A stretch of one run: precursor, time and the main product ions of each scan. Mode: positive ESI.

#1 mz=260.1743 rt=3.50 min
Peak m/z;I %
146.062;25
147.071;21
159.069;39
160.073;7
162.060;13
172.074;6
173.081;8
175.064;100
176.067;17
188.074;19

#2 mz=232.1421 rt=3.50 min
Peak m/z;I %
72.047;24
133.057;19
146.065;63
147.069;99
162.925;23
175.065;100
176.069;31
181.023;28
190.087;21
230.154;31

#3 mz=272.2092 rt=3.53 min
Peak m/z;I %
145.050;13
158.064;16
159.070;91
172.077;19
184.077;70
185.086;12
198.090;16
204.061;13
251.983;15
270.184;100

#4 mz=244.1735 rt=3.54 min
Peak m/z;I %
159.071;100
170.063;33
173.080;23
174.085;25
180.175;24
184.079;87
198.090;25
200.101;25
212.115;30
242.156;60

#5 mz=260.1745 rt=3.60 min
Peak m/z;I %
146.062;15
147.067;18
159.070;70
160.072;16
172.078;29
175.066;100
176.070;23
186.085;15
188.074;12
189.078;16

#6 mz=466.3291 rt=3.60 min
Peak m/z;I %
158.084;29
171.122;31
209.136;34
211.147;27
213.162;30
227.149;48
319.241;62
337.256;98
338.255;35
412.286;100

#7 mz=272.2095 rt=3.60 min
Peak m/z;I %
159.069;86
160.071;14
172.075;46
173.083;12
175.063;12
184.074;38
185.089;36
186.086;17
199.102;12
270.188;100

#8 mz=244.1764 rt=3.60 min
Peak m/z;I %
145.054;25
146.061;24
159.070;100
172.079;36
173.088;44
174.060;33
175.063;83
184.077;28
185.092;42
242.153;30

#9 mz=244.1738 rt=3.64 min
Peak m/z;I %
146.066;14
147.067;21
158.061;14
159.070;74
160.079;18
172.078;25
175.065;37
184.075;17
242.158;25
244.173;100

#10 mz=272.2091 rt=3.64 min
Peak m/z;I %
159.069;94
160.070;14
168.085;16
172.076;43
173.087;14
184.076;68
185.085;65
186.093;19
198.096;13
270.185;100

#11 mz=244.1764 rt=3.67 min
Peak m/z;I %
130.067;18
132.088;8
146.055;14
159.070;100
160.077;18
172.077;33
184.074;17
185.083;21
186.084;14
242.160;26

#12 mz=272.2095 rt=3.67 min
Peak m/z;I %
159.070;100
160.080;18
168.078;10
172.076;72
173.083;17
184.078;99
185.085;34
186.090;10
198.094;15
270.189;93

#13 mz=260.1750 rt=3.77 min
Peak m/z;I %
130.065;11
146.064;10
147.070;18
158.062;12
159.068;94
162.056;30
172.076;24
175.063;100
186.092;24
188.073;21

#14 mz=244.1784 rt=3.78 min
Peak m/z;I %
158.064;5
159.068;100
160.071;11
172.078;17
173.077;6
175.062;6
184.077;9
185.088;9
186.061;10
242.149;14

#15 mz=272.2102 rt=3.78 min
Peak m/z;I %
159.068;71
160.073;12
168.080;7
172.076;44
173.080;14
175.073;8
184.078;49
185.082;43
188.075;7
270.186;100

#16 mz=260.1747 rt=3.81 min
Peak m/z;I %
146.061;13
147.069;22
158.060;17
159.070;100
162.056;31
172.079;34
175.065;88
176.070;18
186.093;51
188.070;23

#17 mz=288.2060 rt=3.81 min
Peak m/z;I %
158.065;9
159.070;47
172.077;17
184.076;16
185.083;9
186.091;8
198.090;9
270.186;100
271.192;23
286.179;13

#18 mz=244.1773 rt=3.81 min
Peak m/z;I %
147.068;11
159.069;100
160.075;18
172.078;41
174.084;10
175.066;33
184.077;20
185.083;15
186.084;9
242.156;20

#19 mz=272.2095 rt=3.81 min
Peak m/z;I %
159.069;95
160.074;19
168.083;32
172.077;56
173.083;27
184.080;98
185.083;63
186.095;18
198.094;18
270.189;100

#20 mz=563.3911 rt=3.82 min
Peak m/z;I %
147.060;100
260.173;87
274.226;51
287.107;54
288.130;51
341.259;77
342.189;49
350.182;62
487.278;62
542.818;97

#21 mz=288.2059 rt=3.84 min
Peak m/z;I %
146.057;23
158.061;21
159.071;84
160.073;52
162.058;28
175.067;30
184.079;27
270.185;100
271.193;39
286.184;100

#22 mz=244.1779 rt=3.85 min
Peak m/z;I %
159.068;100
160.074;9
168.082;8
172.078;23
175.064;25
184.083;13
185.082;10
186.056;8
188.076;8
242.158;15

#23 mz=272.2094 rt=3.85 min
Peak m/z;I %
158.061;10
159.068;77
160.074;12
162.053;8
172.079;53
175.063;8
184.078;80
185.087;51
186.088;15
270.187;100

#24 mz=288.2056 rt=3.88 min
Peak m/z;I %
146.060;25
158.059;23
159.069;59
172.075;22
175.064;100
176.069;19
184.077;50
188.072;24
198.092;45
286.185;59

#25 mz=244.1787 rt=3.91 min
Peak m/z;I %
159.070;100
160.074;13
172.077;29
173.083;6
184.078;10
185.084;7
242.156;7

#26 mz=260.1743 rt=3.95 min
Peak m/z;I %
146.061;11
147.068;21
159.069;50
162.056;14
172.076;11
175.064;100
176.068;15
186.091;21
188.071;30
189.075;8

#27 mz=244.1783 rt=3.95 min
Peak m/z;I %
159.069;100
160.072;6
161.075;10
172.075;36
173.076;6
186.060;16
200.075;6

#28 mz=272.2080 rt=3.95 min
Peak m/z;I %
159.070;77
160.074;15
168.083;11
172.077;55
175.067;9
184.078;66
185.084;30
186.091;15
198.088;12
270.187;100

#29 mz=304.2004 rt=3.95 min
Peak m/z;I %
146.059;18
158.062;9
159.070;39
162.057;16
176.073;15
185.083;10
188.068;10
198.092;26
286.182;100
287.184;26

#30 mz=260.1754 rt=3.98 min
Peak m/z;I %
146.061;11
147.069;21
159.070;100
160.072;12
162.057;25
172.077;23
175.065;82
176.070;12
186.092;40
188.073;21

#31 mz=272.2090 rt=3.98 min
Peak m/z;I %
159.068;100
168.080;19
172.075;36
173.087;13
175.063;12
184.076;56
185.083;34
186.093;14
188.070;13
270.187;96

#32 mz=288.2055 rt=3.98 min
Peak m/z;I %
146.053;20
158.061;27
159.067;41
162.056;31
175.064;38
184.078;16
188.070;15
198.095;29
199.096;16
286.179;100

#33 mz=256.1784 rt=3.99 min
Peak m/z;I %
159.068;100
172.076;58
173.088;27
175.060;44
184.072;31
186.056;91
187.049;17
188.069;43
200.078;19
202.089;17

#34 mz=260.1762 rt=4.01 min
Peak m/z;I %
147.069;12
158.062;13
159.070;100
160.074;12
162.057;30
172.077;24
175.064;64
176.070;11
186.093;44
188.073;13

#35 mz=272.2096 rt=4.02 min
Peak m/z;I %
159.069;99
160.075;27
168.083;11
172.076;56
175.066;15
184.077;74
185.084;61
186.090;18
198.091;14
270.187;100

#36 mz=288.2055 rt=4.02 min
Peak m/z;I %
130.067;20
159.072;24
172.081;20
175.064;39
184.079;27
185.084;21
186.063;27
198.089;26
240.136;17
286.183;100

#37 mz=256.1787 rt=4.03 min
Peak m/z;I %
146.059;35
147.067;35
159.068;53
172.075;41
175.062;100
176.064;15
184.078;22
185.083;32
186.060;44
188.070;33

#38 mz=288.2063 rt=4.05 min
Peak m/z;I %
146.064;31
147.075;18
158.064;19
159.067;68
172.079;38
175.064;100
184.079;45
186.060;43
198.089;45
286.183;94

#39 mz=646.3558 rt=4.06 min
Peak m/z;I %
244.123;4
258.154;10
260.167;100
261.157;6
262.171;6
268.068;4
346.791;6
361.181;5
409.165;20
410.161;8

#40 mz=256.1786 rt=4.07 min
Peak m/z;I %
146.061;16
147.069;20
159.070;40
172.083;16
173.085;26
174.053;18
175.063;69
185.084;36
186.059;100
188.065;20

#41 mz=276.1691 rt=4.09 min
Peak m/z;I %
132.044;15
146.057;14
147.072;17
159.071;25
175.063;100
176.070;12
178.051;15
188.072;14
273.203;23
274.186;94

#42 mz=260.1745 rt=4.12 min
Peak m/z;I %
146.062;14
147.069;24
159.068;4
175.065;100
176.067;15
186.058;7
188.072;20
189.077;6

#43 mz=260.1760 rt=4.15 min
Peak m/z;I %
146.062;16
147.069;27
175.066;100
176.069;17
188.074;23
189.078;8

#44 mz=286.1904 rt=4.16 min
Peak m/z;I %
158.058;26
159.070;100
160.075;31
172.077;32
175.066;65
184.074;80
185.085;27
186.060;50
198.092;100
212.110;27

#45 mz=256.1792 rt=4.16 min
Peak m/z;I %
146.061;14
159.069;52
172.078;19
174.051;13
175.064;96
184.069;15
185.084;12
186.057;100
188.072;15
200.065;15

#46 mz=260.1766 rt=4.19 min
Peak m/z;I %
146.061;14
147.070;25
175.066;100
176.069;16
188.073;26
189.077;6

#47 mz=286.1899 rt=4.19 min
Peak m/z;I %
158.062;43
159.069;91
162.055;30
172.077;28
175.064;49
183.071;29
184.078;55
186.066;28
188.073;22
198.095;100

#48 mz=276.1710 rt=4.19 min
Peak m/z;I %
147.072;15
159.071;19
172.079;12
173.079;9
175.065;70
176.067;18
186.092;11
188.071;23
273.207;26
274.185;100

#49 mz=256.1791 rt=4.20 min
Peak m/z;I %
147.070;27
158.064;12
159.071;41
172.076;31
175.065;39
182.054;8
184.075;36
185.084;38
186.058;100
188.071;8

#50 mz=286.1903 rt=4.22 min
Peak m/z;I %
158.063;32
159.070;94
160.075;34
172.078;29
175.064;57
183.070;39
184.076;74
185.083;49
188.074;23
198.093;100

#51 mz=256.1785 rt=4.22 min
Peak m/z;I %
146.059;10
159.069;100
168.085;11
172.076;31
174.052;12
175.063;25
184.081;27
185.084;18
186.057;96
198.090;11

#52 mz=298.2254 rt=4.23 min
Peak m/z;I %
99.044;11
124.132;12
128.061;11
159.067;55
172.080;100
173.082;15
184.082;27
186.095;22
200.119;10
296.214;16

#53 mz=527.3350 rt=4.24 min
Peak m/z;I %
169.051;9
210.087;10
258.188;8
260.155;9
270.186;100
271.188;20
272.203;36
274.174;11
357.201;15
381.258;19

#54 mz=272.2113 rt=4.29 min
Peak m/z;I %
159.070;70
160.074;10
168.083;9
172.077;36
173.083;10
184.078;79
185.085;41
186.091;15
198.094;6
270.189;100

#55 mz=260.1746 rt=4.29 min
Peak m/z;I %
146.060;17
147.070;13
175.064;100
176.069;10
186.057;66
187.063;12
188.073;26
189.079;8
200.076;6
258.151;62

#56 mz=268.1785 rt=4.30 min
Peak m/z;I %
158.064;4
159.070;30
160.075;4
168.082;16
172.076;15
184.078;100
185.085;51
186.091;15
198.092;6
199.104;4

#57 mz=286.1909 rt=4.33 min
Peak m/z;I %
159.070;100
162.057;46
172.076;34
175.064;41
176.073;22
184.078;64
186.088;26
188.072;24
198.094;65
284.203;31

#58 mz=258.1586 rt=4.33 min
Peak m/z;I %
146.063;20
147.070;27
174.060;6
175.065;92
176.074;10
186.058;100
187.061;14
188.073;21
200.075;10
202.086;6

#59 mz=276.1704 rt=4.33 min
Peak m/z;I %
147.066;12
159.066;21
160.073;15
173.084;9
175.065;48
188.074;10
202.090;13
273.207;62
274.189;100
276.167;19

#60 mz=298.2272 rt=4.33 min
Peak m/z;I %
109.100;14
130.067;23
159.070;100
160.074;17
172.077;72
173.088;23
184.074;15
187.093;14
188.071;15
296.203;38

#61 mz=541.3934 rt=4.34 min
Peak m/z;I %
185.086;8
270.188;100
271.189;22
272.202;82
273.202;10
286.179;5
288.186;4

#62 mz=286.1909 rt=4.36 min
Peak m/z;I %
159.069;100
160.075;21
162.057;37
172.077;32
175.065;34
183.069;21
184.077;48
186.085;34
198.093;61
284.202;29

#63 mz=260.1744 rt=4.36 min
Peak m/z;I %
146.061;13
147.070;26
174.056;6
175.065;100
176.067;18
186.057;49
187.060;14
188.071;15
200.066;4
258.151;24

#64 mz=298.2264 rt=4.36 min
Peak m/z;I %
159.069;85
160.072;44
162.055;21
172.076;100
173.086;62
175.061;34
185.084;45
186.095;28
210.095;25
296.205;77

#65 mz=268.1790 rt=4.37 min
Peak m/z;I %
159.070;26
168.082;16
172.077;17
184.078;100
185.085;62
186.093;10
198.094;7

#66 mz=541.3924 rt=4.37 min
Peak m/z;I %
159.067;5
270.188;88
271.188;25
272.203;100
273.205;19

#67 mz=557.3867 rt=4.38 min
Peak m/z;I %
178.110;8
270.189;47
271.186;17
272.202;90
273.203;24
284.202;14
286.183;100
287.182;13
288.197;42
289.197;13

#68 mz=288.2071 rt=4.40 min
Peak m/z;I %
159.069;100
160.073;15
162.056;32
172.076;24
175.064;29
183.069;13
184.077;34
186.087;36
198.093;42
286.183;80

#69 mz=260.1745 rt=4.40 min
Peak m/z;I %
146.062;13
147.069;35
158.056;8
175.064;100
176.069;18
186.056;40
187.061;10
188.073;33
189.079;12
258.154;29

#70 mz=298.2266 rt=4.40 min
Peak m/z;I %
145.049;8
159.069;100
160.073;11
172.077;87
173.085;12
174.059;9
184.082;10
185.090;10
198.094;16
296.206;34

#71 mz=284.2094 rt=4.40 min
Peak m/z;I %
158.060;30
159.069;59
162.056;18
172.076;19
175.062;28
183.069;43
184.077;100
185.084;25
186.061;33
198.092;82

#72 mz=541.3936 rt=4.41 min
Peak m/z;I %
185.084;5
270.187;100
271.190;21
272.201;66
273.209;10
288.196;6

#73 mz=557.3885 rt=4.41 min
Peak m/z;I %
185.090;5
270.187;100
271.192;18
272.204;43
273.203;7
284.204;12
286.183;99
287.186;9
288.197;65
289.202;13

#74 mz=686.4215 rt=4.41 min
Peak m/z;I %
270.187;100
271.196;7
272.203;58
273.210;12
274.236;6
288.195;6
292.201;8
298.224;7
311.106;8
415.223;7

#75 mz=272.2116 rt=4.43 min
Peak m/z;I %
159.070;76
160.075;8
168.082;10
172.078;41
173.082;9
175.066;8
184.079;67
185.085;35
186.092;14
270.189;100

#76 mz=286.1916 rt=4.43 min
Peak m/z;I %
158.062;25
159.070;100
162.058;31
172.077;26
175.064;31
183.070;28
184.078;62
185.085;17
186.087;25
198.093;74

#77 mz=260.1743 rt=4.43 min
Peak m/z;I %
146.065;20
147.069;14
153.135;7
175.065;100
176.067;17
186.058;36
188.071;43
189.079;17
202.080;8
258.154;16

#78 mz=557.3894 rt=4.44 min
Peak m/z;I %
172.072;7
270.185;73
271.187;18
272.202;100
273.211;12
286.183;85
287.185;9
288.201;37
289.199;7
404.475;5

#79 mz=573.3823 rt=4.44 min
Peak m/z;I %
159.067;7
272.198;9
284.194;4
286.183;100
287.190;14
288.199;38
289.212;6
298.207;4
308.157;5

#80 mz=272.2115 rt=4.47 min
Peak m/z;I %
159.071;56
160.074;12
168.082;8
172.078;43
173.083;8
175.066;6
184.079;82
185.084;45
186.091;15
270.190;100

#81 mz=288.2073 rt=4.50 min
Peak m/z;I %
159.070;100
160.072;13
162.054;31
172.078;36
175.065;72
176.068;17
184.078;13
186.086;31
188.070;19
286.184;51

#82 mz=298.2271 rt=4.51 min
Peak m/z;I %
159.069;100
160.075;9
172.076;58
173.082;16
175.067;5
184.077;12
186.090;8
198.092;9
200.114;5
296.206;19

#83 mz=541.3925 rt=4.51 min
Peak m/z;I %
270.188;100
271.189;16
272.202;86
273.205;12

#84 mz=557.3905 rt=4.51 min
Peak m/z;I %
206.078;6
270.189;81
271.193;32
272.203;100
273.199;12
284.202;27
285.216;12
286.175;11
288.198;50
289.197;9

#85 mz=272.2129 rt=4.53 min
Peak m/z;I %
159.071;100
160.074;16
168.083;6
172.078;71
173.083;15
184.078;40
185.085;21
186.092;13
270.188;47

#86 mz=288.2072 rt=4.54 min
Peak m/z;I %
147.067;9
158.062;10
159.070;100
160.073;10
162.056;28
172.077;25
175.064;63
176.070;10
186.088;27
286.185;24

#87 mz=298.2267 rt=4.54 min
Peak m/z;I %
130.065;7
158.064;15
159.069;100
160.074;12
172.076;84
173.083;15
184.078;11
198.093;13
210.092;7
296.200;21

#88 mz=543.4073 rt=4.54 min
Peak m/z;I %
270.188;20
272.202;100
273.206;18

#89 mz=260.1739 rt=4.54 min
Peak m/z;I %
130.067;7
144.076;11
146.063;11
175.064;100
176.071;22
186.053;15
187.058;7
188.072;39
229.143;8
240.136;7

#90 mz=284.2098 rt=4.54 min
Peak m/z;I %
146.062;20
159.070;63
162.054;22
172.077;19
174.056;22
175.065;63
184.078;29
186.060;100
198.088;34
202.086;23

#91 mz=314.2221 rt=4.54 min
Peak m/z;I %
158.064;80
159.071;100
162.062;32
172.074;44
175.064;50
184.077;43
185.076;29
189.077;26
196.079;22
216.105;22

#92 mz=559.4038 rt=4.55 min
Peak m/z;I %
159.067;4
270.185;19
271.195;6
272.202;100
273.206;8
286.210;4
288.200;46
289.199;8

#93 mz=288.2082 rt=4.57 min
Peak m/z;I %
147.069;10
158.062;12
159.071;100
160.074;12
162.057;29
172.077;29
175.065;38
186.091;37
188.074;16
286.189;17

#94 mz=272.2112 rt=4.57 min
Peak m/z;I %
159.070;100
160.077;14
168.083;11
172.078;43
173.083;18
175.068;9
184.078;37
185.084;22
186.085;15
270.187;59

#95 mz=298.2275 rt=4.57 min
Peak m/z;I %
158.059;9
159.070;100
160.072;8
172.078;82
173.083;22
184.076;13
186.093;10
198.093;7
210.093;6
296.202;21

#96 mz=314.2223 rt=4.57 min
Peak m/z;I %
159.069;100
172.081;61
174.060;22
175.064;22
183.067;17
184.076;32
185.083;17
272.212;22
296.198;17
312.194;23

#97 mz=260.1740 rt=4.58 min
Peak m/z;I %
130.067;16
147.070;56
175.066;100
176.069;37
180.021;13
188.073;27
202.090;16
203.088;12
204.097;11
258.153;32

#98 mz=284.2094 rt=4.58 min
Peak m/z;I %
146.061;22
159.070;49
172.079;53
175.065;58
176.071;22
186.060;100
187.067;15
188.076;19
198.094;17
200.074;19

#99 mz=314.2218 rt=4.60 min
Peak m/z;I %
158.065;23
159.069;100
162.055;38
172.078;57
175.062;38
183.068;16
184.078;33
185.080;16
188.075;21
296.199;19

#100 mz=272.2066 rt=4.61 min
Peak m/z;I %
159.070;87
162.056;22
172.077;52
173.084;50
175.066;38
184.077;82
185.085;85
186.061;61
188.072;24
270.187;100

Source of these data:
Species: Pseudomonas aeruginosa
Instrument: microTOF LC
Study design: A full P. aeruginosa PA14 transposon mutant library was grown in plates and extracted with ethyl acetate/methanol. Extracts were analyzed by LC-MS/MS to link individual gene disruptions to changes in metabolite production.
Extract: ethyl acetate/methanol
Genotype: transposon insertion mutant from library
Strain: PA14
Project: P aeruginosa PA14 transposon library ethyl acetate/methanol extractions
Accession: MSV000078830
